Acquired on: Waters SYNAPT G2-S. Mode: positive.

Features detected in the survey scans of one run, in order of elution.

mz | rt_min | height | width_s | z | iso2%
218.101 | 8.28 | 9.7e2 | 12 | - | -
368.180 | 8.28 | 6.6e2 | 15 | - | -
256.117 | 8.28 | 6.6e2 | 28 | - | -
212.091 | 8.28 | 6.4e2 | 23 | - | -
280.101 | 8.28 | 6.1e2 | 6 | - | -
198.076 | 8.28 | 6.1e2 | 18 | - | -
268.130 | 8.28 | 5.1e2 | 7 | - | -
232.081 | 8.30 | 2.0e3 | 9 | 1 | -
126.055 | 8.30 | 2.0e3 | 51 | - | -
338.143 | 8.30 | 1.7e3 | 19 | 1 | -
186.076 | 8.30 | 1.5e3 | 12 | - | -
156.065 | 8.30 | 1.2e3 | 80 | - | -
104.071 | 8.30 | 1.1e3 | 10 | - | -
215.138 | 8.30 | 9.4e2 | 5 | - | -
122.024 | 8.30 | 8.2e2 | 14 | - | -
344.147 | 8.30 | 6.5e2 | 8 | - | -
338.086 | 8.30 | 5.0e2 | 8 | - | -
396.211 | 8.30 | 4.2e2 | 13 | - | -
162.055 | 8.30 | 4.2e2 | 13 | - | -
214.071 | 8.32 | 1.3e3 | 8 | - | -
270.064 | 8.32 | 1.1e3 | 5 | - | -
324.128 | 8.32 | 9.5e2 | 8 | - | -
228.086 | 8.32 | 7.7e2 | 11 | - | -
514.080 | 8.32 | 7.7e2 | 9 | - | -
384.091 | 8.32 | 7.5e2 | 11 | - | -
367.175 | 8.32 | 7.4e2 | 10 | - | -
227.066 | 8.32 | 7.0e2 | 12 | - | -
213.015 | 8.32 | 5.1e2 | 4 | - | -
146.045 | 8.32 | 5.1e2 | 14 | - | -
298.102 | 8.32 | 5.0e2 | 13 | - | -
224.057 | 8.32 | 4.7e2 | 8 | - | -
344.144 | 8.32 | 4.3e2 | 8 | - | -
303.069 | 8.32 | 3.9e2 | 10 | - | -
138.055 | 8.34 | 1.2e3 | 33 | - | -
544.132 | 8.34 | 9.5e2 | 17 | - | -
184.060 | 8.34 | 6.7e2 | 15 | - | -
483.244 | 8.34 | 5.0e2 | 5 | - | -
236.148 | 8.34 | 4.7e2 | 29 | - | -
310.138 | 8.34 | 4.3e2 | 23 | - | -
342.117 | 8.36 | 1.0e3 | 15 | - | -
231.097 | 8.36 | 1.0e3 | 14 | - | -
504.190 | 8.36 | 5.7e2 | 11 | - | -
219.097 | 8.36 | 5.2e2 | 10 | - | -
254.150 | 8.36 | 5.2e2 | 13 | - | -
227.138 | 8.36 | 3.9e2 | 13 | - | -
127.039 | 8.38 | 1.0e3 | 25 | - | -
545.128 | 8.38 | 6.4e2 | 14 | - | -
237.158 | 8.38 | 5.8e2 | 8 | - | -
284.079 | 8.38 | 5.3e2 | 8 | - | -
402.138 | 8.38 | 4.7e2 | 13 | - | -
254.074 | 8.38 | 4.7e2 | 5 | - | -
365.150 | 8.38 | 4.4e2 | 6 | - | -
255.100 | 8.38 | 4.4e2 | 16 | - | -
274.102 | 8.40 | 2.2e3 | 9 | 1 | -
496.128 | 8.40 | 1.0e3 | 9 | 1 | -
276.107 | 8.40 | 1.0e3 | 8 | - | -
187.144 | 8.40 | 6.6e2 | 8 | - | -
284.160 | 8.40 | 5.8e2 | 8 | - | -
515.142 | 8.40 | 5.7e2 | 10 | - | -
275.135 | 8.40 | 5.4e2 | 8 | - | -
342.163 | 8.40 | 5.2e2 | 14 | - | -
255.105 | 8.40 | 4.6e2 | 9 | - | -
194.103 | 8.40 | 4.0e2 | 8 | - | -
256.091 | 8.40 | 3.9e2 | 9 | - | -
278.122 | 8.42 | 1.3e3 | 7 | - | -
379.182 | 8.42 | 9.8e2 | 8 | - | -
347.154 | 8.42 | 8.6e2 | 5 | - | -
354.138 | 8.42 | 8.4e2 | 9 | - | -
235.092 | 8.42 | 6.2e2 | 5 | - | -
342.139 | 8.42 | 5.0e2 | 16 | - | -
184.107 | 8.42 | 4.2e2 | 13 | - | -
258.096 | 8.42 | 4.1e2 | 18 | - | -
258.110 | 8.42 | 3.8e2 | 11 | - | -
217.081 | 8.43 | 1.1e3 | 5 | - | -
568.148 | 8.43 | 7.5e2 | 6 | 1 | -
505.175 | 8.43 | 7.1e2 | 21 | - | -
361.366 | 8.43 | 6.8e2 | 14 | - | -
114.066 | 8.43 | 6.5e2 | 5 | - | -
228.097 | 8.43 | 6.1e2 | 12 | - | -
198.088 | 8.43 | 6.0e2 | 13 | - | -
172.108 | 8.43 | 5.8e2 | 6 | - | -
543.239 | 8.43 | 5.7e2 | 6 | - | -
545.135 | 8.43 | 5.5e2 | 13 | - | -
262.103 | 8.43 | 5.1e2 | 16 | - | -
322.148 | 8.43 | 5.1e2 | 10 | - | -
173.055 | 8.43 | 4.5e2 | 15 | - | -
395.183 | 8.43 | 4.4e2 | 17 | - | -
244.092 | 8.43 | 4.0e2 | 12 | - | -
625.295 | 8.43 | 3.9e2 | 15 | - | -
260.088 | 8.45 | 6.6e2 | 6 | - | -
278.086 | 8.45 | 6.1e2 | 6 | - | -
348.069 | 8.45 | 5.9e2 | 8 | - | -
288.119 | 8.45 | 5.8e2 | 13 | - | -
289.091 | 8.45 | 5.8e2 | 12 | - | -
505.171 | 8.45 | 5.5e2 | 14 | - | -
184.097 | 8.45 | 5.1e2 | 9 | - | -
145.061 | 8.47 | 2.0e3 | 6 | - | -
343.122 | 8.47 | 1.9e3 | 21 | 1 | -
173.021 | 8.47 | 5.2e2 | 19 | - | -
677.187 | 8.47 | 4.4e2 | 5 | - | -
213.047 | 8.47 | 4.3e2 | 8 | - | -
374.127 | 8.48 | 1.4e3 | 4 | - | -
321.080 | 8.48 | 9.4e2 | 5 | - | -
159.029 | 8.48 | 3.9e2 | 5 | - | -
271.103 | 8.50 | 1.2e3 | 9 | - | -
637.192 | 8.50 | 6.8e2 | 11 | 1 | -
192.050 | 8.52 | 1.3e3 | 5 | - | -
139.002 | 8.52 | 5.7e2 | 5 | - | -
157.013 | 8.52 | 4.7e2 | 4 | - | -
225.085 | 8.52 | 4.2e2 | 34 | - | -
737.507 | 8.54 | 7.9e2 | 3 | - | -
680.007 | 8.54 | 6.2e2 | 4 | - | -
254.078 | 8.54 | 4.9e2 | 10 | - | -
794.998 | 8.54 | 4.5e2 | 10 | 1 | -
228.070 | 8.54 | 4.2e2 | 5 | - | -
175.023 | 8.54 | 3.8e2 | 4 | - | -
575.974 | 8.55 | 9.2e2 | 8 | - | -
690.967 | 8.55 | 7.0e2 | 9 | - | -
133.028 | 8.57 | 2.2e3 | 9 | - | -
766.485 | 8.57 | 2.0e3 | 6 | 1 | -
672.594 | 8.57 | 1.3e3 | 6 | 1 | 11
230.995 | 8.57 | 1.1e3 | 8 | - | -
730.091 | 8.57 | 8.5e2 | 7 | 1 | -
752.185 | 8.57 | 7.7e2 | 10 | 1 | -
460.980 | 8.57 | 7.6e2 | 10 | - | -
250.017 | 8.57 | 7.1e2 | 8 | - | -
650.995 | 8.57 | 6.7e2 | 4 | 1 | -
708.490 | 8.57 | 6.1e2 | 6 | - | -
728.921 | 8.57 | 5.8e2 | 12 | - | -
593.500 | 8.57 | 5.6e2 | 5 | 1 | -
765.995 | 8.57 | 5.5e2 | 8 | - | -
826.978 | 8.57 | 4.3e2 | 10 | - | -
711.992 | 8.57 | 3.8e2 | 12 | - | -
487.163 | 8.59 | 1.2e3 | 22 | - | -
845.082 | 8.59 | 9.8e2 | 5 | 1 | -
787.587 | 8.59 | 9.3e2 | 6 | 1 | 27
615.095 | 8.59 | 7.5e2 | 8 | 1 | -
823.484 | 8.59 | 5.0e2 | 6 | 1 | -
557.599 | 8.59 | 4.8e2 | 8 | - | -
845.583 | 8.59 | 4.4e2 | 4 | 2 | -
765.989 | 8.60 | 4.9e2 | 7 | 1 | -
712.945 | 8.60 | 4.6e2 | 9 | - | -
271.102 | 8.65 | 1.5e3 | 8 | 1 | -
254.075 | 8.65 | 5.7e2 | 9 | - | -
253.093 | 8.67 | 6.0e2 | 9 | - | -
204.087 | 8.68 | 4.5e2 | 6 | - | -
333.139 | 8.70 | 2.1e3 | 6 | - | -
241.030 | 8.70 | 1.5e3 | 9 | 1 | -
353.111 | 8.72 | 8.8e2 | 7 | - | -
335.072 | 8.74 | 1.2e3 | 7 | 1 | -
112.050 | 8.74 | 5.4e2 | 9 | - | -
261.036 | 8.74 | 4.2e2 | 7 | - | -
273.143 | 8.75 | 5.9e2 | 6 | - | -
130.050 | 8.81 | 1.5e3 | 5 | - | -
203.065 | 8.81 | 1.4e3 | 5 | - | -
221.076 | 8.81 | 9.9e2 | 6 | 1 | -
175.071 | 8.81 | 4.4e2 | 5 | - | -
262.103 | 8.81 | 4.3e2 | 6 | - | -
158.128 | 8.82 | 1.3e3 | 17 | - | -
106.050 | 8.82 | 5.2e2 | 5 | - | -
133.097 | 8.82 | 5.2e2 | 4 | - | -
158.092 | 8.82 | 4.3e2 | 19 | - | -
280.964 | 8.84 | 6.0e2 | 9 | - | -
545.112 | 8.84 | 4.6e2 | 4 | - | -
260.088 | 8.86 | 7.3e2 | 4 | - | -
259.139 | 8.86 | 6.5e2 | 11 | - | -
262.138 | 8.86 | 5.2e2 | 6 | - | -
260.085 | 8.87 | 6.7e2 | 9 | - | -
248.087 | 8.87 | 5.9e2 | 10 | - | -
332.144 | 8.90 | 1.7e3 | 5 | - | -
259.128 | 8.90 | 1.1e3 | 9 | 1 | -
277.138 | 8.90 | 6.7e2 | 9 | - | -
533.216 | 8.90 | 6.3e2 | 5 | - | -
421.083 | 8.90 | 5.7e2 | 11 | - | -
296.156 | 8.90 | 4.5e2 | 6 | - | -
426.060 | 8.90 | 4.0e2 | 7 | - | -
209.058 | 8.90 | 3.8e2 | 10 | - | -
364.061 | 8.92 | 9.6e2 | 13 | 1 | -
172.108 | 8.92 | 7.6e2 | 12 | - | -
204.086 | 8.92 | 6.1e2 | 6 | - | -
284.332 | 8.92 | 4.7e2 | 6 | - | -
280.961 | 8.92 | 4.1e2 | 11 | - | -
120.011 | 8.92 | 3.8e2 | 17 | - | -
287.133 | 8.94 | 1.7e3 | 7 | - | -
156.065 | 8.94 | 1.0e3 | 29 | - | -
328.123 | 8.94 | 4.7e2 | 10 | - | -
112.051 | 8.95 | 1.5e3 | 4 | - | -
347.154 | 8.95 | 1.5e3 | 5 | - | -
426.137 | 8.95 | 1.4e3 | 4 | - | -
116.071 | 8.95 | 1.4e3 | 19 | - | -
255.133 | 8.95 | 1.2e3 | 7 | - | -
273.118 | 8.95 | 4.8e2 | 15 | - | -
324.057 | 8.95 | 4.0e2 | 4 | - | -
262.103 | 8.97 | 9.1e2 | 5 | - | -
267.133 | 8.99 | 9.5e2 | 22 | 1 | -
195.086 | 8.99 | 4.0e2 | 12 | - | -
279.684 | 9.01 | 2.0e3 | 17 | 2 | -
239.138 | 9.01 | 1.6e3 | 15 | - | -
319.124 | 9.01 | 6.7e2 | 6 | - | -
147.076 | 9.01 | 4.4e2 | 4 | - | -
